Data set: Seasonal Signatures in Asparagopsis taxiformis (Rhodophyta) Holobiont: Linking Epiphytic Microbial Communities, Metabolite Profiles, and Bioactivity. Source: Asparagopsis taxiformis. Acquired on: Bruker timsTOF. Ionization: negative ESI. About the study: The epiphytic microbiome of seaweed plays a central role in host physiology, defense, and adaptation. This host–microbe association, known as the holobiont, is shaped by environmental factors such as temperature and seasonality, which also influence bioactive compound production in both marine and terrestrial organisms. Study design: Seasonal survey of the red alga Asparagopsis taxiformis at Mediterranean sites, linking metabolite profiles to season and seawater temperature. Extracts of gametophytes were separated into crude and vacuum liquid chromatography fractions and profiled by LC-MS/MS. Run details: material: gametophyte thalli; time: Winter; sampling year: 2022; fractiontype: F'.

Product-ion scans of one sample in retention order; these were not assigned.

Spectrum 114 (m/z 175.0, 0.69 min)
<pre>
131.0 [1000]
</pre>

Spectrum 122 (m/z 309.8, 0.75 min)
<pre>
126.9 [1000]
</pre>

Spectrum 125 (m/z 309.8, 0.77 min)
<pre>
126.9 [1000]
</pre>

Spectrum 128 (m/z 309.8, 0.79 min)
<pre>
126.9 [1000]
</pre>

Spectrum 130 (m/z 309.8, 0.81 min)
<pre>
126.9 [1000]
</pre>

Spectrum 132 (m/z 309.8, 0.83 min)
<pre>
126.9 [1000]
</pre>

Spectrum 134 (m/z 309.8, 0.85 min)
<pre>
126.9 [1000]
</pre>

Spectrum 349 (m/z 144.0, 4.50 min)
<pre>
116.1 [117]
144.0 [1000]
</pre>

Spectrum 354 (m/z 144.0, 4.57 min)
<pre>
144.0 [1000]
</pre>

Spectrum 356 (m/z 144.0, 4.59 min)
<pre>
142.0 [67]
144.0 [1000]
</pre>

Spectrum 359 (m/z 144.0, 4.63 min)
<pre>
115.0 [67]
116.1 [57]
144.0 [1000]
</pre>

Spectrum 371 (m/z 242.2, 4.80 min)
<pre>
225.2 [1000]
242.2 [282]
</pre>

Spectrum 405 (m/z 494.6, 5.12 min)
<pre>
126.9 [1000]
220.1 [136]
451.8 [178]
</pre>

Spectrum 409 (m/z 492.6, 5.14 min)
<pre>
126.9 [1000]
</pre>

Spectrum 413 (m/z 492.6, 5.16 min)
<pre>
126.9 [1000]
</pre>

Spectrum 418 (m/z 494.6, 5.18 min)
<pre>
126.9 [1000]
180.0 [172]
240.8 [163]
</pre>

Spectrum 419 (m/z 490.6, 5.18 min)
<pre>
126.9 [1000]
274.8 [532]
321.2 [559]
</pre>

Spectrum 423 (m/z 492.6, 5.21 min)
<pre>
126.9 [1000]
</pre>

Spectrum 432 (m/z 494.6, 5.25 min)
<pre>
126.9 [1000]
</pre>

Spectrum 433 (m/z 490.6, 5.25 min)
<pre>
126.9 [1000]
</pre>

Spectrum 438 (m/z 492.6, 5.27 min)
<pre>
126.9 [1000]
</pre>

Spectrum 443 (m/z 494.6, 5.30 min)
<pre>
126.9 [1000]
</pre>

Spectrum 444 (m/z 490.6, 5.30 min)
<pre>
126.9 [1000]
</pre>

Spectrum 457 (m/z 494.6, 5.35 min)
<pre>
126.9 [1000]
</pre>

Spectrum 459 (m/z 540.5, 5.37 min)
<pre>
126.9 [406]
250.8 [520]
252.7 [1000]
254.7 [411]
299.8 [297]
299.8 [246]
301.8 [269]
368.7 [240]
538.5 [309]
</pre>

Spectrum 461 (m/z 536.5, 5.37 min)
<pre>
126.9 [1000]
248.8 [463]
250.8 [571]
252.8 [209]
297.8 [249]
316.8 [266]
</pre>

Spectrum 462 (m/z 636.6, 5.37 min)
<pre>
126.9 [1000]
310.8 [250]
320.8 [447]
320.8 [447]
322.8 [947]
</pre>

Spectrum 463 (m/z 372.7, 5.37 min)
<pre>
158.8 [350]
160.8 [1000]
162.8 [338]
252.7 [84]
</pre>

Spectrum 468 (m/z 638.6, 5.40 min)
<pre>
124.9 [394]
126.9 [500]
310.8 [311]
320.8 [545]
322.8 [538]
322.8 [1000]
323.8 [348]
324.8 [576]
388.0 [280]
400.7 [614]
402.7 [424]
402.7 [364]
404.8 [311]
482.7 [288]
623.4 [311]
</pre>

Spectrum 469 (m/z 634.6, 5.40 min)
<pre>
126.9 [476]
320.8 [693]
322.8 [1000]
340.9 [371]
400.8 [436]
400.8 [403]
402.8 [379]
</pre>

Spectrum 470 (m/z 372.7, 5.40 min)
<pre>
158.8 [163]
160.8 [1000]
162.8 [340]
240.8 [71]
250.8 [74]
</pre>

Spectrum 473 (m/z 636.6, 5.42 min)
<pre>
126.9 [1000]
244.9 [244]
270.9 [320]
318.8 [378]
320.8 [424]
322.8 [459]
324.8 [302]
328.9 [349]
400.7 [308]
402.8 [279]
404.8 [273]
</pre>

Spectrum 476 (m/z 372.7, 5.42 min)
<pre>
158.8 [424]
160.8 [1000]
162.8 [243]
</pre>

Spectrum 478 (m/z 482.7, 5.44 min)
<pre>
126.9 [1000]
</pre>

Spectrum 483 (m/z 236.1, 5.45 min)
<pre>
177.1 [1000]
192.1 [957]
</pre>

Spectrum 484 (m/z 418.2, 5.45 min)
<pre>
126.9 [1000]
160.8 [795]
163.1 [977]
190.1 [727]
418.2 [898]
</pre>

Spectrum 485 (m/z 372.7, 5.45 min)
<pre>
158.8 [200]
160.8 [1000]
162.8 [210]
</pre>

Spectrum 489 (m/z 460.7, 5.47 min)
<pre>
126.9 [1000]
</pre>

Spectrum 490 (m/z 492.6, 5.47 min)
<pre>
126.9 [1000]
332.8 [411]
</pre>

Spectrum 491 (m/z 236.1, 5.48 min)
<pre>
177.1 [1000]
</pre>

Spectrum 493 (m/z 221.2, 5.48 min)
<pre>
220.1 [296]
221.2 [1000]
</pre>

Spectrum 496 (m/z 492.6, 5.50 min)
<pre>
126.9 [1000]
</pre>

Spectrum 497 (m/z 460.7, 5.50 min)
<pre>
126.9 [1000]
364.7 [558]
366.7 [644]
</pre>

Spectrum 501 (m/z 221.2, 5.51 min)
<pre>
221.2 [1000]
</pre>

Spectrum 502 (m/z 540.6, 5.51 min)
<pre>
126.9 [1000]
252.8 [156]
</pre>

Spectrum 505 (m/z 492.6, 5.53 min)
<pre>
126.9 [1000]
328.7 [312]
330.7 [402]
492.6 [312]
</pre>

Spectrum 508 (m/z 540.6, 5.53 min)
<pre>
126.9 [1000]
348.8 [309]
383.0 [279]
</pre>

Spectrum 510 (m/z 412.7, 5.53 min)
<pre>
126.9 [1000]
</pre>

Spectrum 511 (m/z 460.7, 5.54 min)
<pre>
135.0 [1000]
</pre>

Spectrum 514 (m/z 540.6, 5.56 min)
<pre>
126.9 [1000]
</pre>

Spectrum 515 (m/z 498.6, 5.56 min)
<pre>
126.9 [1000]
</pre>

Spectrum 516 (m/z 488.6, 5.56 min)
<pre>
126.9 [1000]
</pre>

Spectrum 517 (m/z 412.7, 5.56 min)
<pre>
126.9 [974]
219.2 [1000]
</pre>

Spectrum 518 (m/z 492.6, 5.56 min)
<pre>
126.9 [1000]
209.1 [313]
240.8 [313]
</pre>

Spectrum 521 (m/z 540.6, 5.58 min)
<pre>
126.9 [1000]
</pre>

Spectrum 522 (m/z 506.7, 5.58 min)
<pre>
113.0 [699]
126.9 [1000]
</pre>

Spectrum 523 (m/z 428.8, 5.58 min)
<pre>
126.9 [1000]
135.1 [474]
</pre>

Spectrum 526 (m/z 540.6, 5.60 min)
<pre>
126.9 [1000]
</pre>

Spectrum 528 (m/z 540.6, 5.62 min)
<pre>
126.9 [1000]
</pre>

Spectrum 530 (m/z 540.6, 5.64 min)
<pre>
126.9 [1000]
</pre>
